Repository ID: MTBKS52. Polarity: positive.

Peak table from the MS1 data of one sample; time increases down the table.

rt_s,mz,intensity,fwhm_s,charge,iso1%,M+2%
908,602.581,2.2e1,11,-,-,-
908,182.196,2.0e1,4,-,-,-
908,593.602,1.7e1,5,-,-,-
909,510.520,2.7e1,4,-,-,-
909,187.999,2.7e1,4,-,-,-
909,353.274,2.5e1,3,-,-,-
909,482.469,2.3e1,4,-,-,-
909,638.668,2.2e1,5,-,-,-
909,547.514,1.8e1,7,-,-,-
909,354.943,1.6e1,5,-,-,-
909,554.444,1.5e1,6,-,-,-
909,117.963,3.5e1,8,-,-,-
909,520.502,3.1e1,3,-,-,-
909,576.550,2.9e1,5,1,55,-
909,554.560,2.7e1,5,-,-,-
909,560.519,2.6e1,9,-,-,-
909,632.626,2.3e1,6,-,-,-
910,241.889,4.9e1,13,-,-,-
910,594.612,3.3e1,7,-,-,-
910,494.819,2.4e1,7,-,-,-
910,927.268,2.1e1,7,-,-,-
910,113.520,1.9e1,8,-,-,-
910,679.478,1.7e1,5,-,-,-
910,313.915,3.8e1,24,-,-,-
910,137.970,2.8e1,36,-,-,-
910,539.202,2.7e1,4,-,-,-
910,300.906,2.2e1,13,-,-,-
910,558.515,2.0e1,9,-,-,-
910,341.940,1.7e1,4,-,-,-
911,165.995,5.3e1,36,-,-,-
911,975.570,4.4e1,9,1,55,-
911,548.530,3.6e1,2,-,-,-
911,829.511,3.6e1,4,-,-,-
911,496.491,3.2e1,5,-,-,-
911,590.570,2.9e1,6,-,-,-
911,506.490,2.0e1,3,-,-,-
911,630.595,1.9e1,4,-,-,-
911,496.245,1.7e1,6,-,-,-
911,544.491,1.6e1,4,-,-,-
912,243.890,6.7e1,22,-,-,-
